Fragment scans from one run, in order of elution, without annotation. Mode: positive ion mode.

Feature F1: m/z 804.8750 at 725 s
130.039;18|136.158;16|159.021;20|
227.030;97|242.999;19|295.042;29|
363.052;71|431.065;100|449.060;15|
459.514;13|465.666;23|470.094;14|
484.512;15|499.075;39|531.188;14|
535.629;14|567.079;29|568.086;15|
635.082;19|641.098;13|736.243;14|
804.864;30

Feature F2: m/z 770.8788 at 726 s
159.016;9|160.014;3|227.027;100|
228.031;7|229.036;3|287.286;3|
295.037;18|363.048;59|364.057;9|
364.864;3|365.047;4|431.061;29|
431.125;3|432.055;5|433.075;6|
485.136;3|499.070;8|624.750;3|
635.096;4|672.692;3|679.088;3|
705.764;3

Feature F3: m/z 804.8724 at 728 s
159.022;37|227.028;100|228.025;21|
235.209;18|266.065;18|295.039;21|
363.058;62|431.056;92|432.063;29|
499.081;56|567.060;32|567.103;34|
571.090;18|583.093;18|635.093;33|
655.049;17|696.077;20|697.853;19|
703.096;39|771.127;21|786.860;17|
802.975;18

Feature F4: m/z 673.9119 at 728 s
135.052;19|172.181;22|189.185;20|
201.021;41|227.028;100|232.983;17|
266.053;51|267.056;16|269.031;20|
282.270;20|303.073;19|334.055;20|
363.045;24|379.147;17|402.081;19|
403.347;23|431.039;17|539.649;18|
603.601;17|605.632;19|607.451;19|
607.701;17

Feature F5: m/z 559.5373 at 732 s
119.125;44|144.973;47|159.018;70|
201.025;59|216.994;59|221.156;61|
227.027;92|231.011;39|266.041;41|
275.296;46|286.202;49|299.015;100|
362.894;49|382.436;44|398.340;42|
417.105;41|421.041;43|446.148;41|
514.045;55|546.759;43|557.702;39|
559.539;54

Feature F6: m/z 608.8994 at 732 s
130.031;27|135.047;68|150.067;28|
152.058;33|159.016;42|160.060;27|
174.991;27|198.041;28|200.129;86|
201.019;100|202.129;50|203.067;29|
227.028;43|244.017;32|260.226;31|
266.051;46|267.075;36|268.221;61|
273.068;26|295.041;36|363.055;44|
541.271;27

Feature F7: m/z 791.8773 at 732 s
136.155;14|159.159;12|176.012;13|
201.024;11|227.027;100|228.030;12|
266.052;25|297.038;12|363.046;39|
402.079;15|404.998;11|431.064;22|
438.041;15|454.338;12|473.059;19|
538.081;14|541.092;16|658.806;12|
712.040;14|765.033;17|775.707;13|
791.867;12

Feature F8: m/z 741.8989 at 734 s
130.031;9|201.021;16|227.029;100|
243.006;18|266.052;14|267.062;9|
268.071;9|295.038;9|337.036;23|
339.940;9|401.149;10|405.058;14|
431.057;16|463.368;9|470.078;9|
488.558;9|538.103;10|580.108;10|
651.083;9|672.844;19|703.144;9|
703.814;9

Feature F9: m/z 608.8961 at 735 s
130.045;13|159.021;17|201.020;100|
227.030;62|244.034;16|266.052;45|
267.043;13|268.058;17|268.225;15|
271.068;27|295.047;20|337.043;72|
338.043;15|363.043;20|379.031;15|
381.185;13|402.070;20|405.046;24|
406.061;14|473.083;26|499.065;14|
584.092;15

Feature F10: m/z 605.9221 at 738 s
91.006;18|130.031;28|131.043;20|
195.096;21|200.125;19|201.019;96|
227.025;65|228.049;21|244.026;22|
265.035;20|266.048;100|267.064;17|
269.025;17|311.118;22|337.042;21|
355.085;18|363.052;19|404.420;19|
444.089;21|542.701;17|603.643;18|
603.797;26

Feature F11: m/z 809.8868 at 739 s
150.176;100|151.182;31|160.024;18|
227.027;53|243.007;16|266.047;52|
271.064;15|295.039;15|337.034;24|
344.080;15|363.044;32|402.075;21|
403.200;17|431.058;24|433.066;22|
473.053;28|499.078;16|569.070;16|
635.093;16|693.091;18|806.958;16|
807.829;16

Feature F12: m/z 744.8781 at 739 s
201.019;24|227.023;100|266.058;56|
268.044;15|337.033;41|353.381;17|
363.053;32|378.404;19|403.080;19|
405.016;16|406.071;16|407.084;28|
413.436;16|431.058;31|455.300;15|
470.084;15|472.080;16|473.059;34|
541.093;22|609.080;18|611.771;16|
651.060;19

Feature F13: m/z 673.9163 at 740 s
108.003;12|123.081;13|130.022;12|
159.015;15|201.018;41|217.183;14|
221.760;12|227.028;100|266.049;49|
267.048;20|289.311;12|295.030;15|
315.254;14|334.027;14|335.065;12|
337.035;37|353.045;13|363.053;28|
379.036;13|405.048;22|441.102;16|
673.911;14

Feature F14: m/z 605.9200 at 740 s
91.005;13|130.032;30|159.015;17|
200.130;18|201.018;97|218.191;21|
227.028;100|231.014;16|242.998;15|
266.051;53|267.054;14|311.024;14|
333.395;18|337.048;15|363.052;14|
367.034;16|368.989;16|405.041;16|
506.436;13|564.706;14|570.506;14|
603.808;14

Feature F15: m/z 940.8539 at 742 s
159.010;38|227.026;100|260.001;20|
295.035;26|363.044;51|430.908;20|
431.073;45|432.082;24|435.042;20|
470.093;21|499.076;25|567.095;32|
568.097;24|606.133;29|635.097;40|
703.073;24|736.059;20|773.125;21|
840.113;28|874.000;20|874.993;23|
907.102;39

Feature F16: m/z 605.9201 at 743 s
106.985;20|124.132;18|130.032;55|
133.040;18|159.017;29|197.109;17|
198.036;39|201.018;38|227.028;63|
228.028;19|266.049;100|267.054;20|
301.012;16|311.944;18|312.046;18|
337.036;18|363.049;17|379.020;20|
380.056;21|475.034;15|594.088;16|
603.616;15

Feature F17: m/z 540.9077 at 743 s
121.141;21|130.034;34|158.164;21|
159.013;39|174.991;17|198.038;18|
199.016;18|201.021;100|227.032;44|
229.036;24|244.023;68|245.015;20|
266.049;43|269.016;19|271.064;31|
287.279;18|337.050;23|343.335;18|
379.039;23|421.473;22|538.568;23|
538.769;33

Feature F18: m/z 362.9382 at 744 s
91.009;34|121.025;10|123.088;14|
159.017;100|160.988;9|161.101;4|
170.793;4|227.027;38|227.101;8|
230.134;10|230.279;3|231.141;10|
232.141;7|240.136;11|243.144;11|
361.242;9

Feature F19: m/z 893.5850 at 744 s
130.036;32|159.018;32|216.990;24|
227.025;100|266.052;42|295.040;47|
363.055;25|431.062;39|474.060;27|
499.073;36|501.093;26|539.424;85|
540.430;67|541.079;26|557.038;24|
609.107;29|615.456;72|616.472;33|
672.842;35|693.774;24|730.100;25|
890.928;30

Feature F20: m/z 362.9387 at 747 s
91.008;11|145.027;7|159.018;100|
160.061;10|227.030;29|227.109;5|
228.037;7|228.112;10|230.136;21|
232.135;13|237.220;11|242.126;8|
242.154;7|259.247;11|326.712;10|
345.301;5|349.311;10|361.306;21

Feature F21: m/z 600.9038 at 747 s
150.178;43|159.018;71|221.161;15|
227.030;100|295.040;35|336.367;14|
340.153;19|353.022;14|363.050;73|
363.113;13|387.450;18|420.253;12|
431.061;89|432.063;15|433.064;13|
445.022;15|464.531;14|499.065;12|
500.078;13|567.094;30|570.512;15|
598.597;15

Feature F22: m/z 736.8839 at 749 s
91.008;17|123.987;19|159.021;21|
227.030;100|237.258;19|262.253;15|
295.038;28|312.047;19|363.060;28|
423.037;23|431.069;49|432.088;16|
447.049;13|489.083;14|499.071;31|
534.611;13|541.092;15|567.086;37|
568.096;23|584.678;14|671.779;19|
703.111;36

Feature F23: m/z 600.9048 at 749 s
124.869;10|150.182;23|159.019;18|
164.198;12|227.030;100|229.030;9|
288.181;10|295.040;18|301.307;10|
309.005;9|363.054;45|364.060;12|
365.068;11|367.027;11|431.062;48|
432.055;8|461.495;15|463.048;8|
463.323;9|499.098;37|561.219;10|
567.083;15

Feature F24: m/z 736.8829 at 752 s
109.135;12|159.019;32|227.026;100|
229.031;13|243.290;13|295.349;17|
312.039;15|363.051;35|381.094;14|
417.263;12|431.061;47|432.062;23|
433.044;12|470.086;14|473.042;13|
535.594;12|567.081;26|569.086;13|
635.087;37|670.155;14|672.851;13|
703.095;15

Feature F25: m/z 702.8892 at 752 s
159.021;6|227.030;70|269.067;3|
295.040;17|362.854;4|363.050;92|
364.054;7|431.065;100|432.069;12|
433.067;5|478.437;4|499.078;21|
500.152;4|567.089;12|634.709;4|
635.092;7|636.094;4|639.130;3|
699.830;5|699.874;3|700.200;3|
702.881;6

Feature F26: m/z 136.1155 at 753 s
91.091;10|92.075;7|94.099;7|
95.098;10|99.068;10|103.090;8|
105.096;8|106.098;16|107.108;9|
115.092;9|115.119;8|117.094;8|
119.115;7|120.121;39|121.129;100|
121.894;4|122.037;6|122.103;7|
122.133;20|125.120;7|133.135;8|
134.140;41

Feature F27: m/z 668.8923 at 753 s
150.175;11|159.020;34|170.906;16|
177.036;11|227.030;100|228.024;11|
229.032;28|244.018;11|271.086;16|
295.031;14|363.049;56|402.089;11|
431.061;56|432.073;11|433.067;12|
499.082;41|557.067;14|567.066;27|
635.098;18|647.039;13|652.113;11|
666.706;13

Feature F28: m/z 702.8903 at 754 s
159.018;12|227.027;100|228.032;3|
229.032;4|295.039;17|299.124;2|
310.319;2|361.054;2|363.049;42|
364.059;3|375.299;2|379.045;2|
380.469;2|431.058;9|441.109;2|
499.071;2|567.093;3|699.592;2

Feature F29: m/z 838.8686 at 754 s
159.017;9|227.027;33|266.053;4|
295.038;16|341.021;4|351.719;4|
363.049;39|364.054;8|365.046;7|
367.058;4|370.303;4|431.060;100|
431.144;8|432.064;11|433.073;4|
499.072;15|539.426;7|567.086;16|
635.098;7|653.657;4|703.086;5|
771.115;5

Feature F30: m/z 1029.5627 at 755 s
159.014;31|201.025;11|227.027;39|
243.008;10|266.048;12|271.065;10|
431.053;10|431.079;13|559.051;13|
567.080;11|615.446;14|623.648;10|
625.085;14|674.151;10|723.630;10|
760.137;10|805.442;11|893.866;100|
894.872;28|895.857;13|895.892;11|
900.245;10

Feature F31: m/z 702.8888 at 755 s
159.020;12|227.030;100|228.035;7|
240.031;2|270.202;2|295.036;16|
362.184;2|363.052;32|364.050;8|
365.060;2|412.086;2|431.065;10|
449.530;2|567.100;2|632.799;2|
634.821;2|700.782;2

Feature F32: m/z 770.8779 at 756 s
50.982;5|100.897;5|159.017;17|
227.029;100|228.032;4|229.039;4|
229.871;4|295.041;23|296.055;4|
360.999;4|362.968;4|363.054;73|
363.109;4|364.056;4|365.055;5|
429.039;4|431.066;31|432.062;6|
433.072;5|499.084;11|500.082;6|
567.109;10

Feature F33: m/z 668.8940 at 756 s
91.011;12|136.052;11|146.002;13|
149.065;13|159.014;37|227.029;100|
235.210;12|266.057;13|295.049;33|
354.014;11|363.048;30|364.049;14|
379.676;17|431.062;45|437.374;11|
467.048;13|499.067;20|500.069;12|
501.071;12|567.077;23|631.335;11|
666.775;20

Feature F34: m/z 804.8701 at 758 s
177.034;16|227.031;65|228.037;20|
244.032;18|295.058;16|363.049;46|
431.065;100|463.193;20|499.057;15|
499.088;21|499.122;16|500.048;16|
567.104;16|568.076;22|598.081;16|
599.406;19|635.063;17|670.822;16|
702.877;18|703.123;24|704.141;17|
771.127;26

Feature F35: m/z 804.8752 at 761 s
159.028;16|184.142;14|212.226;13|
227.025;100|228.029;13|269.063;14|
295.041;19|363.045;49|422.027;13|
431.066;79|458.293;14|499.071;26|
533.060;21|560.148;17|567.113;19|
600.044;13|637.126;13|651.099;16|
685.872;14|703.122;13|771.109;22|
772.141;14

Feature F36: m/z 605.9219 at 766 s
130.034;40|130.063;17|134.025;17|
198.042;20|199.029;15|201.018;87|
222.045;30|227.027;100|228.022;15|
233.161;18|251.155;17|266.050;62|
267.058;16|269.056;16|295.058;15|
311.031;26|337.051;15|377.176;16|
405.044;39|448.038;17|473.259;22|
603.623;25

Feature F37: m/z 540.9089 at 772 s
69.022;9|130.036;17|131.027;10|
133.070;9|145.067;9|159.018;23|
169.057;9|198.040;10|201.019;100|
203.056;10|227.035;15|244.027;14|
266.046;11|375.222;10|399.345;10|
467.310;10|506.571;10|521.774;9|
524.691;12|526.124;11|538.770;10|
538.821;13

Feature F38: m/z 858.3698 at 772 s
227.029;100|363.042;16|379.027;19|
380.037;17|431.061;53|432.087;16|
445.161;17|448.055;20|473.064;16|
489.443;16|539.198;19|541.072;28|
552.620;16|567.063;20|599.025;16|
609.084;19|635.088;19|636.356;17|
703.123;17|720.905;16|721.860;19|
742.138;17

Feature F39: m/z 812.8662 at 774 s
150.178;100|227.023;31|243.005;15|
295.035;13|363.052;32|402.076;20|
405.051;24|431.069;19|470.081;16|
473.055;18|473.088;16|475.093;17|
499.060;26|541.074;21|543.080;13|
606.118;14|609.089;16|612.750;14|
635.103;14|745.158;16|787.121;14|
795.817;14

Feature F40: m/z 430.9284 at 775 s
69.900;5|91.008;11|116.956;5|
150.172;5|159.018;100|160.018;10|
161.020;5|177.035;4|227.028;31|
228.030;3|233.111;3|235.132;4|
251.127;5|316.001;4|318.014;3|
321.039;6|345.294;5|346.397;2|
390.285;4|428.450;2

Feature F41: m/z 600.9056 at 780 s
91.010;6|159.017;30|173.110;5|
201.016;7|222.932;7|227.025;100|
228.027;6|229.039;5|238.230;6|
295.035;11|357.252;5|363.045;55|
364.058;6|397.361;6|426.875;5|
431.058;57|432.061;11|434.032;5|
499.066;23|559.588;6|567.080;8|
573.008;7

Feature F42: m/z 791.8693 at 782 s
132.014;16|158.993;17|226.990;100|
294.995;28|336.980;26|362.987;53|
363.231;16|379.982;17|430.998;20|
447.982;19|472.007;15|498.994;23|
499.986;21|505.931;17|531.955;21|
540.969;39|608.991;22|655.665;16|
723.631;32|744.980;24|770.976;16|
770.992;19

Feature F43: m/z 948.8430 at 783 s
158.974;21|226.970;100|310.954;18|
331.088;13|393.334;17|430.948;17|
467.224;15|498.948;18|502.921;16|
585.941;14|608.931;19|634.944;14|
672.685;19|676.935;27|692.905;17|
741.946;17|744.940;22|779.937;15|
812.911;18|814.983;20|881.456;15|
946.814;14

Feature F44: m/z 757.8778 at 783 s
216.924;15|226.971;100|265.981;16|
304.151;18|336.962;18|362.960;21|
404.952;25|430.952;35|465.281;16|
488.089;18|488.922;24|498.942;24|
539.045;15|540.956;17|566.950;17|
608.914;32|688.694;15|690.704;16|
693.649;16|703.818;17|744.910;26|
744.948;19

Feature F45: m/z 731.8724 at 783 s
106.963;15|158.977;45|216.941;20|
226.971;100|228.976;18|294.965;25|
351.250;15|354.923;17|362.960;62|
430.954;45|446.966;16|459.930;16|
472.959;16|498.962;32|499.980;18|
500.955;21|524.993;21|556.935;20|
566.914;21|566.959;16|608.936;18|
662.693;17

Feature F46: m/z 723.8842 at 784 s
159.000;26|227.009;100|227.054;13|
295.017;20|296.228;13|337.021;14|
363.010;17|405.029;24|431.030;29|
433.032;21|450.036;16|473.024;22|
499.037;29|541.036;21|567.030;17|
609.033;15|610.093;16|611.057;13|
677.051;24|685.605;19|686.635;14|
703.059;19

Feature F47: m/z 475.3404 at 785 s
132.997;28|135.039;25|159.008;27|
200.998;100|203.774;13|227.005;48|
242.993;17|249.163;19|273.255;20|
295.085;17|302.291;26|337.278;24|
347.250;21|367.103;20|379.311;19|
402.380;16|417.468;31|419.414;19|
445.447;20|473.426;23

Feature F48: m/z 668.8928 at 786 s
159.017;20|227.027;100|228.031;7|
268.075;4|295.037;4|337.044;4|
363.049;35|364.056;4|396.044;3|
431.064;54|432.070;4|433.076;4|
499.074;18|500.080;4|567.083;15|
567.200;4|573.031;3|575.951;4|
631.462;3|635.088;12|636.099;8|
665.764;3

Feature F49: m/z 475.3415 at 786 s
135.043;43|159.011;62|164.156;59|
174.984;47|175.010;51|201.017;100|
202.020;47|203.025;53|204.028;71|
205.149;57|227.031;53|245.064;53|
250.015;43|269.041;69|331.317;40|
337.860;33|357.203;35|359.211;56|
387.420;55|436.482;29|466.994;32|
473.559;34

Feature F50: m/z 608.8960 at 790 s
90.990;6|158.984;14|174.966;5|
200.978;100|201.978;5|226.980;53|
237.130;5|242.961;5|243.968;6|
265.999;5|269.119;6|275.151;7|
294.978;7|306.948;5|310.962;8|
336.976;16|362.978;6|378.934;6|
378.987;5|502.936;6|515.051;5|
565.217;5

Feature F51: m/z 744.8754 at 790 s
63.993;14|158.981;31|200.978;44|
202.989;26|222.113;15|226.980;100|
242.958;25|306.943;18|336.971;89|
338.999;15|362.971;41|404.968;56|
405.976;19|430.973;42|442.941;14|
498.959;26|528.833;16|540.944;14|
566.975;13|584.962;15|634.967;15|
650.953;15

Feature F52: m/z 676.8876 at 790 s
158.984;13|200.976;21|208.962;12|
226.981;100|242.959;29|265.994;26|
320.303;12|336.972;79|339.002;13|
362.974;52|378.950;16|404.968;59|
405.064;12|430.971;27|446.948;16|
447.947;12|472.968;39|498.988;15|
540.973;20|566.969;18|582.944;13|
648.920;12

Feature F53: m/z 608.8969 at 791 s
106.958;4|124.938;4|158.974;15|
200.967;100|226.967;33|238.926;4|
242.945;16|243.948;4|256.940;4|
265.984;4|268.972;4|269.964;4|
280.907;5|294.966;6|303.202;5|
333.979;4|336.958;23|362.956;12|
363.947;4|430.957;4|446.941;6|
538.349;4

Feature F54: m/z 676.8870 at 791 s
158.978;24|200.969;100|201.967;10|
226.966;98|227.022;10|242.948;20|
243.965;13|265.984;9|269.984;9|
294.949;7|336.953;60|337.005;9|
337.954;9|362.952;25|378.950;23|
405.944;10|430.948;7|472.930;10|
498.941;10|514.933;12|582.940;9|
662.874;8

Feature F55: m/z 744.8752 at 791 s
106.961;10|130.003;14|158.976;26|
200.968;100|226.970;98|227.975;10|
265.984;20|268.975;13|270.994;15|
295.961;11|336.953;80|362.957;32|
364.953;11|371.918;10|378.932;25|
381.331;11|404.952;33|430.947;48|
472.941;14|514.913;10|514.948;13|
515.919;11

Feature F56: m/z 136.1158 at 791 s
106.075;45|120.089;23|120.109;13|
121.098;100|122.101;13|132.092;4|
134.108;23|136.119;36

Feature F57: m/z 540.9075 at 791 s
90.883;7|106.960;8|135.004;7|
158.975;29|174.948;9|193.101;10|
200.968;100|201.972;17|202.976;14|
226.969;56|242.939;19|242.964;8|
244.957;7|267.146;8|295.191;6|
306.932;8|311.957;8|362.957;8|
378.942;10|420.864;6|475.380;9|
539.260;7

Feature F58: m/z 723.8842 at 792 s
158.974;13|161.007;10|200.973;17|
226.969;100|242.944;11|272.965;9|
314.090;10|336.952;15|362.953;30|
404.956;16|405.964;7|430.950;23|
431.971;8|472.931;19|498.943;15|
536.900;7|540.923;19|589.895;9|
607.455;8|608.937;12|676.928;14|
678.958;8

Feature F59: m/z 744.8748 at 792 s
106.965;19|158.985;35|182.118;22|
200.973;17|226.977;79|242.953;31|
263.104;20|268.973;17|336.970;73|
362.973;37|404.969;34|430.981;49|
469.969;19|472.962;100|473.115;19|
498.970;26|540.963;83|578.920;17|
608.953;51|650.911;19|702.963;18|
719.952;17

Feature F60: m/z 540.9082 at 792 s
130.010;6|158.981;19|159.986;6|
174.959;7|200.977;100|203.087;7|
205.063;9|226.980;38|227.984;6|
228.982;6|242.951;12|262.955;5|
268.937;8|268.963;6|294.975;7|
306.931;6|308.930;6|310.969;5|
311.966;5|336.977;13|442.932;6|
539.343;6

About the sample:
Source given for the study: Scleractinia
Mass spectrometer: maXis
Preparation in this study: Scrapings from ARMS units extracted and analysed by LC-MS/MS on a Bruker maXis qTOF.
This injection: setting: coral reef with pH gradient, Papua New Guinea; method: maXis qTOF LC-MS; material: ARMS unit scrapings
Title: Papua New Guinea pH gradient ARMS
